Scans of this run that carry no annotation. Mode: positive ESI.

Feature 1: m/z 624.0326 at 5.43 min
125.994 / 28; 393.970 / 34; 413.975 / 30; 415.970 / 36; 455.986 / 31; 475.996 / 33; 477.990 / 65; 540.004 / 124; 558.017 / 48; 622.029 / 999; 624.035 / 28

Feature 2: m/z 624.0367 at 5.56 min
331.953 / 28; 393.971 / 54; 413.976 / 31; 415.972 / 46; 455.989 / 62; 475.995 / 56; 477.989 / 69; 540.005 / 171; 541.008 / 35; 558.016 / 54; 622.029 / 999; 624.042 / 24

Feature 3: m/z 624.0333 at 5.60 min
331.955 / 29; 393.971 / 46; 413.974 / 31; 415.973 / 24; 455.989 / 22; 475.994 / 29; 477.989 / 56; 540.007 / 150; 541.008 / 24; 558.014 / 50; 622.030 / 999; 624.033 / 25

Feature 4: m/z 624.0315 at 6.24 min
331.953 / 22; 351.962 / 34; 391.980 / 23; 393.968 / 42; 413.978 / 31; 415.974 / 33; 455.989 / 28; 475.996 / 36; 477.989 / 59; 540.008 / 170; 541.022 / 28; 558.017 / 79; 559.017 / 27; 622.029 / 999; 624.028 / 45

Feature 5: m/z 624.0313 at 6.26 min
291.936 / 20; 351.962 / 28; 393.971 / 64; 413.979 / 23; 415.975 / 22; 455.984 / 30; 475.988 / 23; 477.990 / 68; 540.009 / 143; 558.014 / 64; 622.028 / 999; 624.035 / 32

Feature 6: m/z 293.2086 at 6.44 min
105.069 / 190; 109.100 / 238; 115.963 / 999; 117.961 / 432; 123.079 / 214; 133.996 / 118; 135.122 / 115; 135.970 / 137; 136.971 / 137; 142.021 / 118; 154.923 / 127; 175.147 / 116; 176.109 / 131; 183.083 / 122; 231.235 / 118; 232.124 / 116; 235.166 / 122; 247.972 / 218

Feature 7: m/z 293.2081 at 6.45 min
101.964 / 101; 113.051 / 160; 115.963 / 999; 117.959 / 376; 119.088 / 130; 130.074 / 119; 133.971 / 169; 149.026 / 135; 157.102 / 110; 165.087 / 131; 191.092 / 112; 198.939 / 128; 218.867 / 104; 229.283 / 117; 229.959 / 158; 235.144 / 110; 247.968 / 209; 293.206 / 113

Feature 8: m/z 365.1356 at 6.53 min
140.961 / 164; 149.024 / 153; 156.142 / 150; 158.995 / 262; 170.014 / 153; 170.994 / 155; 183.190 / 153; 187.137 / 148; 188.030 / 164; 197.051 / 370; 201.039 / 233; 213.059 / 150; 215.174 / 153; 241.001 / 148; 243.068 / 180; 250.953 / 150; 327.230 / 399; 365.135 / 999

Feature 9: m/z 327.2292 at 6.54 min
97.065 / 97; 115.096 / 79; 119.014 / 84; 123.112 / 82; 128.064 / 93; 147.120 / 121; 149.027 / 86; 165.137 / 104; 171.078 / 91; 184.987 / 82; 197.102 / 82; 204.004 / 84; 236.989 / 86; 244.132 / 87; 278.940 / 80; 307.227 / 94; 325.213 / 541; 327.228 / 999

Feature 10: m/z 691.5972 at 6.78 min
205.124 / 53; 282.290 / 51; 305.248 / 70; 313.299 / 48; 321.166 / 59; 321.240 / 410; 321.308 / 55; 322.240 / 326; 376.749 / 50; 376.892 / 49; 391.258 / 59; 391.329 / 49; 418.346 / 47; 524.416 / 59; 533.344 / 54; 688.487 / 55; 689.491 / 55; 691.595 / 999

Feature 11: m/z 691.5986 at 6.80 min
199.085 / 53; 203.175 / 57; 251.132 / 53; 259.031 / 53; 267.035 / 58; 271.088 / 53; 279.156 / 52; 301.216 / 53; 311.177 / 53; 321.239 / 797; 322.244 / 350; 322.308 / 53; 365.202 / 54; 387.180 / 55; 489.956 / 60; 619.407 / 68; 689.522 / 53; 691.597 / 999

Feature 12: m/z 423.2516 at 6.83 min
143.001 / 335; 157.013 / 317; 158.993 / 900; 167.035 / 552; 170.993 / 662; 173.009 / 680; 174.993 / 999; 181.055 / 338; 184.983 / 366; 185.011 / 697; 187.005 / 527; 187.023 / 340; 189.005 / 733; 191.001 / 323; 199.024 / 475; 203.021 / 366; 359.208 / 320; 377.221 / 403

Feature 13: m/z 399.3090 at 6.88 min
95.083 / 164; 116.973 / 200; 140.980 / 141; 174.988 / 133; 183.912 / 120; 185.010 / 171; 190.993 / 120; 194.959 / 118; 196.073 / 173; 239.090 / 126; 353.175 / 146; 359.178 / 120; 374.218 / 120; 379.311 / 190; 383.251 / 120; 397.237 / 156; 397.319 / 205; 399.307 / 999

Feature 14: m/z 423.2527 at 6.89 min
130.999 / 361; 145.012 / 363; 155.035 / 584; 158.994 / 474; 159.030 / 432; 167.037 / 488; 170.996 / 792; 173.011 / 371; 174.990 / 999; 185.011 / 493; 187.027 / 436; 189.005 / 929; 191.001 / 429; 199.026 / 608; 201.024 / 354; 341.199 / 401; 359.212 / 445; 395.230 / 382

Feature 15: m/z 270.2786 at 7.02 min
95.085 / 269; 109.102 / 168; 117.960 / 200; 119.957 / 209; 120.096 / 161; 145.101 / 230; 149.095 / 250; 154.999 / 273; 162.098 / 175; 170.992 / 179; 171.076 / 163; 179.084 / 165; 183.123 / 165; 188.125 / 193; 201.160 / 202; 212.005 / 170; 258.199 / 319; 270.279 / 999

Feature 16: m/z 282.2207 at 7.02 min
98.960 / 210; 115.962 / 408; 116.973 / 241; 134.096 / 999; 135.105 / 260; 163.113 / 192; 192.872 / 657; 197.135 / 210; 210.124 / 276; 210.886 / 334; 211.136 / 391; 215.888 / 639; 220.868 / 336; 228.896 / 408; 230.860 / 229; 233.898 / 365; 251.910 / 212; 282.224 / 704

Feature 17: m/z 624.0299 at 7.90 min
168.004 / 20; 186.965 / 22; 289.946 / 21; 290.927 / 33; 331.955 / 21; 373.967 / 22; 393.971 / 58; 413.980 / 30; 415.975 / 31; 455.985 / 35; 475.995 / 43; 477.988 / 85; 540.006 / 141; 541.009 / 21; 558.016 / 62; 559.019 / 24; 622.029 / 999; 624.038 / 27

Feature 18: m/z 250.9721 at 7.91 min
56.024 / 101; 97.990 / 160; 111.970 / 92; 113.961 / 318; 114.953 / 85; 115.931 / 93; 115.959 / 999; 116.964 / 119; 117.007 / 95; 133.970 / 607; 149.979 / 134; 152.999 / 104; 170.956 / 82; 180.874 / 84; 187.937 / 95; 188.968 / 127; 206.979 / 158; 233.037 / 89

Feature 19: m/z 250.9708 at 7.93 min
99.984 / 83; 113.964 / 206; 115.960 / 999; 116.963 / 140; 131.003 / 77; 133.969 / 666; 137.965 / 90; 152.876 / 96; 153.009 / 94; 156.883 / 79; 163.909 / 87; 168.914 / 83; 170.961 / 87; 188.049 / 101; 193.975 / 81; 209.984 / 87; 212.057 / 77; 239.065 / 82

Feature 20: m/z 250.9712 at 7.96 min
48.001 / 76; 97.002 / 72; 97.992 / 69; 99.138 / 63; 105.069 / 63; 111.974 / 62; 113.962 / 96; 115.960 / 999; 117.967 / 62; 118.957 / 74; 133.970 / 341; 134.973 / 103; 155.071 / 63; 156.985 / 63; 165.973 / 80; 182.967 / 62; 187.009 / 65; 239.007 / 90

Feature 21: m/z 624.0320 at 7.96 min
331.955 / 38; 351.959 / 24; 393.970 / 45; 413.972 / 34; 455.985 / 35; 475.992 / 64; 477.986 / 80; 540.005 / 160; 558.014 / 55; 622.028 / 999; 624.033 / 37

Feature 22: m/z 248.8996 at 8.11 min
113.964 / 139; 114.963 / 79; 115.057 / 97; 115.959 / 999; 116.965 / 78; 124.085 / 91; 133.970 / 527; 136.024 / 81; 139.989 / 78; 152.928 / 81; 175.901 / 90; 182.922 / 83; 191.032 / 81; 196.934 / 79; 201.934 / 101; 205.910 / 89; 216.901 / 81; 243.831 / 102

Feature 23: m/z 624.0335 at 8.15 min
331.952 / 25; 353.955 / 21; 393.968 / 53; 413.979 / 28; 415.974 / 25; 455.988 / 28; 475.994 / 45; 477.987 / 57; 540.007 / 153; 541.008 / 29; 558.015 / 52; 622.029 / 999; 624.031 / 43

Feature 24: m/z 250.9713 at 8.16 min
113.963 / 93; 115.852 / 81; 115.884 / 71; 115.960 / 999; 116.152 / 74; 118.001 / 87; 131.981 / 152; 133.970 / 519; 139.019 / 69; 139.998 / 68; 151.860 / 65; 152.932 / 70; 155.972 / 79; 170.960 / 124; 172.940 / 74; 187.072 / 66; 199.896 / 71; 211.079 / 68

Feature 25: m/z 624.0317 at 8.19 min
245.936 / 21; 393.972 / 63; 413.976 / 40; 415.970 / 25; 455.992 / 39; 475.989 / 60; 477.987 / 62; 540.004 / 155; 541.007 / 27; 558.016 / 56; 622.028 / 999; 624.033 / 26

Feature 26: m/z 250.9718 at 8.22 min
113.962 / 146; 115.959 / 999; 116.963 / 111; 132.090 / 63; 133.970 / 378; 167.926 / 69; 172.859 / 68; 175.074 / 64; 178.924 / 61; 181.915 / 72; 182.946 / 58; 184.954 / 61; 185.983 / 70; 191.081 / 61; 193.012 / 59; 203.937 / 87; 217.926 / 64; 226.920 / 119

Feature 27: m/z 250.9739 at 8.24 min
91.062 / 58; 97.994 / 68; 113.049 / 58; 113.962 / 163; 115.960 / 999; 115.987 / 58; 116.960 / 117; 118.077 / 64; 133.970 / 384; 134.990 / 59; 142.127 / 81; 146.911 / 66; 150.911 / 77; 155.859 / 61; 170.960 / 86; 192.917 / 64; 199.883 / 59; 204.955 / 67

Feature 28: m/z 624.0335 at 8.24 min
289.942 / 23; 290.928 / 21; 331.954 / 23; 393.969 / 41; 413.976 / 36; 415.973 / 36; 455.989 / 26; 475.994 / 58; 477.989 / 58; 540.006 / 168; 541.007 / 34; 558.017 / 40; 622.030 / 999; 624.034 / 27

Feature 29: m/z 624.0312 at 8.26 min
289.942 / 22; 331.955 / 21; 393.971 / 44; 413.973 / 30; 455.986 / 43; 475.993 / 26; 477.989 / 52; 540.005 / 178; 558.018 / 62; 622.029 / 999; 624.029 / 24

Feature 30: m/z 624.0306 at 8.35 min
125.991 / 24; 267.937 / 26; 331.958 / 31; 351.956 / 21; 393.968 / 41; 413.976 / 23; 415.974 / 21; 455.985 / 49; 475.992 / 31; 477.988 / 65; 540.007 / 122; 541.011 / 21; 558.018 / 54; 622.029 / 999

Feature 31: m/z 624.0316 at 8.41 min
269.934 / 21; 290.928 / 21; 331.952 / 25; 393.971 / 52; 415.973 / 25; 455.981 / 30; 475.996 / 42; 477.989 / 72; 540.006 / 165; 558.014 / 62; 622.028 / 999; 624.036 / 21

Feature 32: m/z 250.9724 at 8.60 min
97.992 / 110; 98.956 / 94; 99.983 / 103; 113.962 / 94; 115.960 / 999; 133.968 / 371; 147.046 / 97; 148.084 / 122; 152.996 / 97; 167.914 / 106; 167.963 / 99; 168.926 / 114; 185.932 / 183; 210.949 / 116; 220.103 / 110; 220.859 / 100; 226.923 / 105; 236.909 / 99

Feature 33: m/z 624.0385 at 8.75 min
331.955 / 24; 351.959 / 23; 393.970 / 33; 413.977 / 26; 415.973 / 24; 455.986 / 45; 475.993 / 40; 477.989 / 60; 540.005 / 131; 558.021 / 54; 622.029 / 999; 624.031 / 34

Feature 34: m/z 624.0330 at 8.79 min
331.952 / 26; 351.961 / 22; 393.971 / 32; 413.974 / 40; 455.985 / 41; 475.989 / 40; 477.991 / 61; 540.004 / 139; 541.008 / 23; 558.014 / 51; 622.029 / 999; 624.033 / 29

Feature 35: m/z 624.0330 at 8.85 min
331.953 / 22; 351.960 / 25; 393.971 / 39; 413.978 / 44; 455.988 / 52; 475.996 / 41; 477.990 / 71; 540.005 / 172; 558.020 / 43; 622.029 / 999; 624.027 / 31

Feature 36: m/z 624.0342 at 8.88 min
289.943 / 24; 351.955 / 25; 393.973 / 42; 413.978 / 42; 415.974 / 40; 455.986 / 44; 475.993 / 50; 477.989 / 85; 540.008 / 155; 541.005 / 31; 558.017 / 56; 622.029 / 999; 624.036 / 28

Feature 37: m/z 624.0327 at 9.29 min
331.950 / 26; 351.964 / 26; 393.969 / 47; 413.972 / 20; 415.969 / 26; 455.985 / 53; 475.997 / 50; 477.992 / 87; 540.007 / 174; 541.007 / 22; 558.015 / 68; 622.029 / 999; 624.042 / 42

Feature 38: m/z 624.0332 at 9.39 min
125.992 / 28; 291.942 / 20; 393.970 / 32; 413.977 / 36; 415.970 / 31; 455.989 / 28; 475.993 / 43; 477.991 / 81; 540.005 / 165; 541.009 / 24; 558.016 / 69; 622.029 / 999; 624.037 / 39

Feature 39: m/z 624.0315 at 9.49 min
331.949 / 24; 393.969 / 35; 413.975 / 37; 415.970 / 25; 455.987 / 34; 475.995 / 41; 477.986 / 73; 540.006 / 135; 541.015 / 33; 558.015 / 56; 622.029 / 999; 624.030 / 27

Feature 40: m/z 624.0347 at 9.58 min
290.928 / 21; 331.951 / 21; 393.970 / 62; 413.977 / 31; 415.971 / 34; 455.985 / 44; 477.989 / 79; 540.004 / 168; 541.007 / 26; 558.013 / 56; 622.029 / 999; 624.031 / 28

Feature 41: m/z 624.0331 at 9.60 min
289.945 / 27; 331.955 / 32; 351.955 / 23; 393.968 / 46; 413.974 / 43; 415.975 / 26; 455.986 / 56; 475.989 / 53; 477.990 / 57; 540.006 / 196; 541.010 / 25; 558.015 / 47; 622.029 / 999; 624.032 / 36

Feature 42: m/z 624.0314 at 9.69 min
269.937 / 21; 331.952 / 29; 393.969 / 28; 415.970 / 27; 455.987 / 35; 475.990 / 31; 477.987 / 54; 540.005 / 208; 541.007 / 38; 558.016 / 71; 622.030 / 999; 624.032 / 40

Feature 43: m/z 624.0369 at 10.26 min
267.942 / 25; 268.987 / 21; 269.936 / 28; 331.960 / 28; 351.962 / 28; 393.972 / 21; 413.978 / 45; 415.967 / 22; 455.987 / 40; 457.981 / 23; 475.992 / 62; 477.993 / 46; 540.005 / 173; 541.005 / 25; 558.014 / 48; 622.028 / 999; 624.030 / 28

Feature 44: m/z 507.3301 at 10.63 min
105.071 / 89; 125.097 / 110; 142.061 / 80; 142.975 / 82; 154.962 / 89; 155.044 / 84; 160.978 / 95; 171.068 / 90; 231.123 / 76; 245.083 / 78; 261.918 / 77; 327.232 / 75; 339.223 / 77; 371.168 / 80; 451.127 / 86; 471.197 / 77; 505.399 / 92; 507.328 / 999

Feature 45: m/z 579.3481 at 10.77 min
184.077 / 103; 205.098 / 98; 231.062 / 97; 243.084 / 125; 261.970 / 119; 278.217 / 98; 298.231 / 119; 301.142 / 230; 312.937 / 100; 327.227 / 227; 343.072 / 101; 435.169 / 101; 450.262 / 116; 493.244 / 97; 507.785 / 105; 577.385 / 105; 577.426 / 125; 579.349 / 999

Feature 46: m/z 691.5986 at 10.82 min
99.023 / 29; 211.212 / 39; 291.081 / 31; 300.944 / 29; 321.240 / 431; 322.240 / 161; 323.245 / 55; 330.010 / 29; 351.241 / 40; 353.260 / 61; 365.260 / 41; 367.059 / 39; 393.274 / 32; 393.305 / 38; 409.263 / 41; 463.354 / 31; 617.440 / 33; 691.600 / 999

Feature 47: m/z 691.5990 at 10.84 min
133.100 / 49; 155.069 / 67; 167.036 / 54; 275.228 / 53; 297.224 / 48; 303.951 / 47; 321.239 / 961; 321.330 / 48; 322.246 / 139; 323.235 / 48; 351.261 / 90; 361.176 / 69; 363.128 / 54; 455.287 / 57; 472.264 / 52; 477.258 / 48; 643.513 / 47; 691.599 / 999

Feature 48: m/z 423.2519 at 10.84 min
158.995 / 433; 160.989 / 317; 167.037 / 364; 170.996 / 877; 173.010 / 590; 174.989 / 999; 181.051 / 475; 184.986 / 351; 185.011 / 571; 187.024 / 686; 189.006 / 973; 191.015 / 319; 199.028 / 501; 203.024 / 366; 269.107 / 366; 341.196 / 461; 359.213 / 399; 360.202 / 334

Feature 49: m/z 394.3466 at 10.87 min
116.985 / 67; 134.095 / 75; 140.071 / 67; 149.017 / 67; 171.055 / 72; 187.140 / 69; 196.065 / 69; 199.000 / 72; 203.030 / 70; 206.122 / 73; 225.056 / 118; 276.221 / 73; 323.261 / 111; 329.240 / 68; 351.193 / 66; 376.167 / 68; 379.257 / 66; 394.345 / 999

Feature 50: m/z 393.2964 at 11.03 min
115.963 / 114; 145.016 / 119; 149.023 / 999; 154.992 / 95; 158.993 / 223; 167.037 / 135; 174.990 / 205; 177.002 / 108; 187.022 / 169; 189.005 / 150; 191.016 / 223; 195.063 / 118; 227.053 / 130; 238.138 / 93; 331.175 / 95; 349.188 / 118; 391.271 / 100; 393.295 / 170

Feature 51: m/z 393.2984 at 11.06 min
121.028 / 143; 143.003 / 156; 145.015 / 155; 149.022 / 999; 156.979 / 146; 158.995 / 259; 170.993 / 145; 173.009 / 292; 174.987 / 216; 177.003 / 193; 181.053 / 141; 187.025 / 124; 189.006 / 195; 191.019 / 166; 199.029 / 152; 203.023 / 136; 219.049 / 124; 391.209 / 151

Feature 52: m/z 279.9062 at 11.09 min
95.097 / 105; 105.073 / 117; 111.128 / 105; 113.064 / 110; 113.102 / 137; 121.032 / 125; 131.055 / 137; 145.062 / 107; 149.022 / 999; 164.993 / 127; 167.862 / 127; 169.015 / 124; 189.876 / 142; 213.893 / 107; 221.968 / 129; 231.899 / 107; 236.870 / 119; 256.068 / 114

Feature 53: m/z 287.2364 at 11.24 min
115.966 / 819; 117.960 / 691; 176.120 / 303; 192.872 / 655; 194.871 / 699; 202.867 / 315; 210.885 / 642; 212.877 / 919; 215.888 / 638; 220.871 / 604; 222.862 / 691; 228.893 / 771; 230.891 / 490; 232.860 / 325; 233.901 / 560; 235.891 / 344; 240.874 / 359; 287.235 / 999

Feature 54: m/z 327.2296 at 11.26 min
115.964 / 254; 126.962 / 135; 185.886 / 165; 192.874 / 230; 194.867 / 187; 202.872 / 144; 210.886 / 395; 215.888 / 380; 228.899 / 178; 230.886 / 137; 233.900 / 452; 235.892 / 201; 238.878 / 187; 243.884 / 337; 246.878 / 142; 246.910 / 152; 279.903 / 327; 327.230 / 999

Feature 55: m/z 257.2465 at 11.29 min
115.964 / 999; 117.958 / 444; 133.975 / 373; 192.871 / 463; 202.871 / 256; 204.871 / 218; 210.882 / 494; 212.884 / 206; 215.889 / 224; 217.890 / 353; 228.894 / 431; 230.869 / 186; 230.895 / 258; 233.901 / 281; 234.895 / 170; 235.895 / 209; 251.910 / 197; 253.910 / 206

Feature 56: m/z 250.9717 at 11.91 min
84.962 / 98; 97.991 / 153; 114.961 / 169; 115.959 / 999; 116.964 / 149; 117.959 / 217; 131.974 / 156; 133.970 / 412; 154.095 / 105; 155.108 / 84; 156.903 / 105; 173.021 / 103; 183.915 / 84; 192.915 / 88; 193.977 / 103; 200.209 / 86; 211.042 / 102; 249.086 / 91

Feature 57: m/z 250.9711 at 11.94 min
109.968 / 115; 112.976 / 117; 113.963 / 338; 115.960 / 999; 117.963 / 159; 129.866 / 112; 132.965 / 167; 133.969 / 579; 134.975 / 157; 137.959 / 143; 151.921 / 115; 155.978 / 115; 181.066 / 115; 188.966 / 185; 198.923 / 171; 203.944 / 197; 212.958 / 119; 220.847 / 122

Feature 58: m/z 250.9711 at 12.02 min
61.993 / 66; 97.990 / 119; 99.987 / 63; 113.965 / 151; 115.959 / 999; 117.956 / 90; 130.964 / 58; 133.971 / 474; 134.973 / 85; 152.984 / 66; 161.011 / 54; 162.064 / 57; 185.886 / 54; 201.087 / 61; 206.976 / 77; 207.903 / 66; 229.013 / 59; 233.836 / 61

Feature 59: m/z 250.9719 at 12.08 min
62.989 / 62; 97.991 / 58; 113.965 / 158; 115.959 / 999; 116.966 / 67; 117.960 / 131; 118.997 / 57; 131.092 / 63; 133.969 / 420; 134.970 / 73; 138.963 / 56; 141.964 / 55; 151.982 / 97; 173.866 / 54; 192.912 / 82; 202.857 / 57; 211.988 / 56; 227.934 / 54

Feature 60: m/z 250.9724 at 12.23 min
113.965 / 231; 115.959 / 999; 116.964 / 204; 133.968 / 870; 134.007 / 124; 146.014 / 112; 146.906 / 179; 150.909 / 116; 154.083 / 116; 169.932 / 124; 185.929 / 192; 193.037 / 114; 204.940 / 138; 207.056 / 111; 207.889 / 119; 213.916 / 121; 245.972 / 124; 247.914 / 145

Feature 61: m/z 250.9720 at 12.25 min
95.085 / 87; 99.986 / 94; 113.964 / 194; 115.960 / 999; 115.995 / 63; 116.960 / 67; 124.085 / 56; 131.972 / 68; 133.968 / 488; 154.920 / 56; 156.990 / 58; 162.908 / 54; 166.921 / 57; 185.925 / 97; 185.964 / 55; 215.923 / 60; 241.021 / 63; 245.962 / 64

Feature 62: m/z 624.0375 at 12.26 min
331.951 / 21; 349.963 / 21; 351.961 / 20; 393.973 / 52; 413.976 / 37; 455.989 / 27; 475.989 / 58; 477.990 / 70; 540.006 / 141; 558.018 / 51; 622.028 / 999; 624.035 / 25

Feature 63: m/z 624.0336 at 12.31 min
125.991 / 23; 289.943 / 23; 331.948 / 30; 393.970 / 37; 413.979 / 24; 415.969 / 23; 455.986 / 40; 475.997 / 36; 477.989 / 77; 540.006 / 158; 541.009 / 20; 558.017 / 56; 559.014 / 21; 622.029 / 999; 624.031 / 39

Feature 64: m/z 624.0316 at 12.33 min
289.942 / 28; 331.953 / 32; 351.956 / 28; 393.972 / 41; 413.977 / 28; 415.972 / 25; 455.987 / 38; 457.983 / 23; 475.991 / 42; 477.989 / 68; 540.004 / 179; 541.008 / 33; 558.015 / 62; 622.029 / 999; 624.035 / 41

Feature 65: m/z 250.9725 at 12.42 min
99.986 / 87; 109.972 / 63; 113.964 / 124; 115.959 / 999; 116.964 / 68; 117.961 / 147; 131.975 / 120; 133.970 / 345; 144.993 / 66; 151.009 / 76; 151.977 / 69; 153.910 / 66; 154.021 / 73; 203.938 / 126; 204.001 / 85; 212.173 / 71; 223.095 / 71; 248.857 / 68

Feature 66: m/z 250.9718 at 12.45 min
99.984 / 64; 113.961 / 210; 114.960 / 65; 115.959 / 999; 116.962 / 136; 118.988 / 65; 133.969 / 410; 136.973 / 72; 144.983 / 73; 151.977 / 97; 152.943 / 64; 167.950 / 63; 185.931 / 66; 203.942 / 72; 206.884 / 90; 206.924 / 67; 208.948 / 118; 224.929 / 122

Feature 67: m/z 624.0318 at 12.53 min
331.950 / 26; 351.961 / 23; 393.970 / 48; 413.972 / 32; 415.974 / 36; 455.992 / 47; 475.995 / 54; 477.989 / 60; 540.007 / 159; 541.011 / 23; 558.017 / 55; 622.029 / 999

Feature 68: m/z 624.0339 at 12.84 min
289.943 / 24; 331.953 / 36; 393.969 / 61; 413.975 / 21; 415.971 / 28; 455.987 / 28; 457.979 / 27; 475.994 / 50; 477.988 / 61; 540.005 / 184; 558.016 / 66; 622.029 / 999; 624.035 / 33

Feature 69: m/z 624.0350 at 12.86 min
291.939 / 21; 393.972 / 35; 415.972 / 41; 455.988 / 49; 475.991 / 46; 477.989 / 56; 540.006 / 180; 541.013 / 20; 558.015 / 71; 622.028 / 999; 624.039 / 31

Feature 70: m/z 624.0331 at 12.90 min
289.943 / 24; 331.955 / 29; 351.959 / 20; 393.973 / 42; 415.976 / 32; 457.983 / 22; 475.990 / 67; 477.988 / 85; 540.005 / 132; 558.013 / 59; 622.028 / 999; 624.029 / 35

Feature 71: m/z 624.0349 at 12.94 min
289.941 / 33; 331.955 / 35; 351.961 / 27; 393.970 / 63; 413.980 / 36; 415.972 / 46; 416.957 / 28; 455.986 / 39; 475.997 / 39; 477.989 / 83; 540.006 / 182; 541.007 / 26; 558.013 / 47; 622.029 / 999; 624.030 / 23

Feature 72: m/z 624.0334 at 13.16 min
289.942 / 21; 331.954 / 28; 351.962 / 24; 393.970 / 39; 413.973 / 33; 415.971 / 30; 455.984 / 28; 475.993 / 33; 477.991 / 75; 540.006 / 138; 541.008 / 28; 558.016 / 49; 622.029 / 999; 624.037 / 31

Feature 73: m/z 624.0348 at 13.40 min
331.954 / 26; 353.951 / 24; 393.968 / 26; 413.975 / 39; 415.977 / 30; 455.988 / 44; 475.992 / 24; 477.987 / 77; 540.006 / 141; 541.012 / 36; 558.016 / 56; 622.029 / 999; 624.035 / 39

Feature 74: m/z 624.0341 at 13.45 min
331.951 / 29; 351.960 / 22; 393.968 / 39; 413.975 / 41; 455.985 / 38; 475.996 / 48; 477.988 / 76; 540.004 / 151; 541.010 / 21; 558.018 / 58; 622.028 / 999; 624.031 / 25

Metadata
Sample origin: Homo sapiens
Acquired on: maXis
Study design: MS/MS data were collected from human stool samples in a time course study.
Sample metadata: material: stool; method: maXis instrument, MS/MS
Dataset: Human Stool Study from Human Stool
Accession: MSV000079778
